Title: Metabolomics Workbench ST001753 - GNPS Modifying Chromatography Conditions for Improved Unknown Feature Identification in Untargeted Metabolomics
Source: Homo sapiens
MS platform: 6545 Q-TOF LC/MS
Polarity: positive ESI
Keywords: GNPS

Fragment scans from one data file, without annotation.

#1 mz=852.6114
86.0966,3;
184.0726,65;
185.0761,1;
669.5270,2;
792.5212,1;
793.5236,5;
834.5986,100;
835.6016,14;
852.6017,53

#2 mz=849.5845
86.0965,3;
146.9813,1;
184.0719,1;
665.5123,1;
666.5123,6;
667.5256,1;
789.5016,1;
790.5059,14;
791.5126,5;
832.5817,2;
849.5803,100

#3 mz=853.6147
86.0971,1;
184.0726,55;
185.0749,7;
670.5310,1;
835.6022,100;
836.6031,8;
853.6088,30

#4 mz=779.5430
86.0964,2;
184.0727,96;
185.0759,13;
779.5417,100

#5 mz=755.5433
86.0962,1;
184.0730,100;
185.0757,14;
755.5413,93

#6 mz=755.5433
86.0967,2;
184.0730,100;
185.0763,14;
755.5413,94

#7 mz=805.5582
86.0965,2;
184.0729,93;
185.0759,12;
737.5523,1;
805.5565,100

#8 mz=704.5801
86.0960,1;
184.0727,100;
185.0758,14;
704.5776,21

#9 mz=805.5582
86.0960,2;
184.0726,97;
185.0759,12;
805.5563,100

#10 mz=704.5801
86.0964,1;
184.0730,100;
185.0759,16;
704.5773,22

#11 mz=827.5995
86.0965,3;
184.0727,56;
185.0764,6;
644.4722,3;
768.4639,4;
809.5880,100;
810.5931,9;
827.5903,16

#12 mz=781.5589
184.0727,97;
185.0759,17;
781.5569,100

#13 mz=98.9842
62.9631,11;
80.9739,100;
98.9849,15

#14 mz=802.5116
59.0728,11;
86.0963,3;
184.0710,36;
220.9473,3;
282.9879,7;
492.2454,4;
505.1816,4;
516.2270,2;
518.2546,22;
519.2643,16;
547.2753,2;
564.2530,5;
619.4641,6;
739.4513,3;
743.4600,16;
744.0069,4;
744.4579,3;
756.4868,10;
775.4699,5;
784.5159,2;
793.0228,3;
802.5184,100

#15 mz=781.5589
86.0955,2;
104.1039,1;
118.1203,2;
124.9956,1;
184.0725,100;
185.0754,12;
366.1516,1;
402.6537,2;
520.2635,1;
521.2666,2;
550.3232,1;
638.8906,1;
781.5563,86

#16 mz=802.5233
86.0963,6;
104.1068,1;
146.9835,3;
184.0737,3;
283.9972,1;
325.0190,1;
518.2549,3;
519.2645,1;
521.2698,1;
546.2878,2;
547.2976,2;
597.4919,3;
608.2978,1;
619.4675,9;
620.4720,2;
658.9044,1;
726.5612,1;
743.4598,20;
744.4651,3;
756.4830,3;
757.4944,1;
802.5339,100

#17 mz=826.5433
56.0490,1;
86.0958,4;
97.0643,1;
104.1068,1;
146.9804,4;
184.0725,49;
185.0782,1;
524.3729,3;
621.4893,1;
643.4680,10;
644.4672,1;
767.4612,13;
768.4622,3;
807.4775,1;
808.4968,1;
808.5829,54;
809.5899,6;
826.5361,100

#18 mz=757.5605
86.0962,2;
184.0731,100;
185.0760,12;
757.5582,96

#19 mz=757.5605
86.0965,2;
184.0732,100;
185.0761,13;
757.5576,97

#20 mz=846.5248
86.0967,3;
395.6518,1;
573.4830,1;
595.4672,3;
719.4626,4;
778.5349,100;
779.5369,13;
841.5046,1;
846.5232,20

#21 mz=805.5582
86.0975,1;
184.0729,92;
185.0762,11;
778.5337,1;
779.5417,1;
805.5562,100

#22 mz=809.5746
58.0662,14;
59.0735,23;
86.0976,5;
104.1056,4;
184.0731,100;
185.0743,8;
222.0872,14;
479.3224,4;
537.3395,8;
538.3398,11;
550.3270,4;
621.4291,4;
622.4365,6;
623.4333,4;
649.4380,4;
650.4377,11;
651.4446,10;
667.4403,7;
778.5262,6;
779.5352,4;
792.5888,21;
809.5737,79

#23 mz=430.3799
57.0702,3;
71.0855,2;
81.0700,1;
83.0854,1;
85.1017,1;
97.1012,1;
109.1015,1;
111.1164,1;
121.0646,1;
163.1109,2;
164.0827,22;
164.1111,3;
165.0904,44;
166.0946,6;
177.0874,1;
191.1062,1;
205.1214,9;
206.1268,1;
219.1372,1;
220.1416,1;
387.3248,1;
430.3797,100

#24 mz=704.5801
124.9994,1;
184.0726,100;
185.0758,17;
686.5660,1;
704.5771,20

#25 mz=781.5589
86.0962,1;
184.0729,97;
185.0760,12;
781.5577,100

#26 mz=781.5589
86.0962,2;
184.0731,98;
185.0761,12;
781.5577,100

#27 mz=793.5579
94.8654,3;
130.1565,2;
184.0296,3;
184.0727,100;
185.0762,10;
196.0679,2;
464.3053,2;
478.3342,2;
500.3030,2;
501.2848,2;
524.2990,2;
525.3224,3;
610.4805,2;
619.4737,3;
626.8416,2;
735.4808,2;
744.4537,1;
778.5381,2;
780.5493,2;
782.5478,2;
788.5182,2;
793.5544,85

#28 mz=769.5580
86.0965,2;
124.9996,1;
184.0724,100;
185.0751,13;
769.5547,88

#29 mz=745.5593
86.0962,2;
184.0728,100;
185.0758,16;
745.5571,86

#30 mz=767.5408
95.0844,2;
146.9809,7;
184.0730,34;
376.1744,2;
387.4424,1;
494.7907,1;
495.2793,2;
524.3022,1;
562.4868,2;
583.4672,1;
584.4712,5;
596.4730,2;
625.4555,1;
626.5127,3;
707.4575,2;
708.3647,1;
708.4658,15;
709.4698,2;
719.4566,3;
756.5524,6;
757.5518,3;
767.5374,100

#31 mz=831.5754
86.0963,2;
124.9999,1;
184.0724,85;
185.0760,11;
831.5714,100

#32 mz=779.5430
60.0812,1;
86.0964,4;
87.0995,1;
146.9807,7;
183.7790,1;
184.0726,38;
313.2704,1;
574.4910,1;
595.4687,1;
596.4724,7;
719.4611,2;
720.4645,18;
721.4700,1;
779.5384,100

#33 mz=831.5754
86.0963,2;
184.0725,91;
185.0755,12;
831.5717,100

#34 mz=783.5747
86.0960,2;
184.0726,96;
185.0755,11;
783.5743,100

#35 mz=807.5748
86.0962,2;
184.0728,92;
185.0760,11;
807.5722,100

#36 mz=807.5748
86.0962,1;
184.0730,92;
185.0760,11;
807.5716,100

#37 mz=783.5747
86.0967,2;
184.0731,95;
185.0763,12;
783.5733,100

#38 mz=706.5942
184.0724,100;
185.0757,14;
186.0771,1;
706.5919,22

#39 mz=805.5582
86.0968,3;
87.0997,1;
146.9812,6;
184.0728,100;
622.4869,6;
745.4762,2;
746.4805,14;
747.4780,1;
805.5536,95

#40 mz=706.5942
184.0375,1;
184.0724,100;
185.0769,15;
706.5912,22

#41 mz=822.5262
86.0596,2;
146.9802,3;
184.0737,7;
476.3016,3;
488.7826,3;
502.3239,6;
503.3253,3;
504.3407,9;
520.2601,2;
527.3204,3;
532.2652,2;
571.4684,2;
645.4708,3;
691.3974,2;
695.4567,5;
754.4515,2;
754.5320,100;
755.5364,11;
804.5405,3;
805.5514,5;
816.5020,5;
822.5308,22

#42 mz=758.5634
146.9811,2;
183.9993,1;
184.0728,100;
185.0752,11;
186.0770,4;
211.0854,2;
265.1972,2;
355.0777,1;
476.3119,1;
478.3176,1;
575.4918,2;
644.8008,2;
699.4815,2;
726.3751,1;
729.3593,1;
739.5471,2;
740.5817,2;
748.9982,2;
756.5352,1;
758.5617,67

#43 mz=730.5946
137.1303,1;
184.0728,100;
185.0765,11;
186.0745,1;
730.5936,20

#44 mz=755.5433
86.0961,4;
146.9825,7;
184.0727,78;
550.4926,1;
571.4713,2;
572.4730,7;
695.4562,2;
696.4645,19;
697.4679,1;
755.5395,100

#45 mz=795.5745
124.9984,2;
184.0726,100;
185.0768,13;
795.5715,100

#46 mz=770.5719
86.0955,2;
184.0727,100;
185.0762,1;
770.5695,82

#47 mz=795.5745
86.0965,4;
104.1072,1;
184.0728,91;
185.0769,14;
795.5725,100

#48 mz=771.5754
86.0963,2;
184.0724,100;
185.0756,13;
739.5710,1;
771.5715,97

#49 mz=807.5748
86.0961,2;
124.9996,1;
184.0729,86;
185.0755,11;
807.5734,100

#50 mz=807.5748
86.0966,2;
184.0729,89;
185.0761,12;
807.5732,100

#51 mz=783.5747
86.0963,1;
184.0728,96;
185.0759,12;
783.5729,100

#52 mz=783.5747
86.0966,3;
124.9995,1;
184.0729,100;
185.0763,13;
783.5724,99

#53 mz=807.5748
86.0953,1;
184.0728,100;
185.0764,12;
782.5748,3;
807.5714,88

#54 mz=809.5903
184.0732,100;
184.1318,2;
184.1689,2;
185.0750,14;
809.5851,98

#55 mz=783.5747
86.0962,2;
184.0732,93;
185.0762,13;
783.5735,100

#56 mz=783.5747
86.0967,2;
184.0731,93;
185.0761,14;
783.5724,100

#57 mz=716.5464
44.0498,4;
55.0536,2;
71.0845,3;
95.0852,2;
123.1142,1;
184.0725,100;
184.1949,1;
261.0732,1;
264.2709,1;
306.2705,1;
436.2760,1;
460.2829,2;
476.3080,1;
480.3316,2;
536.4955,2;
574.8402,1;
575.4578,2;
575.5033,79;
576.0208,1;
576.5013,12;
698.5649,3;
716.5551,54

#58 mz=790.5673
44.0497,3;
89.0597,1;
124.9991,3;
135.1157,1;
145.1032,2;
184.0723,100;
265.2477,1;
350.1716,2;
478.3263,1;
480.3046,2;
526.3295,1;
600.4987,2;
649.5167,57;
650.5222,6;
661.9147,1;
663.4004,1;
790.5701,81

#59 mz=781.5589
86.0957,4;
87.0991,2;
124.9995,2;
146.9820,4;
147.9841,1;
184.0726,100;
503.3284,1;
507.8011,2;
526.3331,1;
576.5076,3;
598.4869,3;
721.4786,1;
722.4761,8;
781.5538,45

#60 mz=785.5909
86.0962,2;
124.9996,1;
184.0731,88;
185.0759,11;
785.5900,100

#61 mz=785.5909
86.0964,2;
124.9999,1;
184.0730,82;
185.0763,11;
785.5889,100

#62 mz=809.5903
86.0968,1;
184.0731,82;
185.0759,10;
809.5899,100

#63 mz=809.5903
86.0967,2;
184.0730,83;
185.0763,10;
809.5896,100
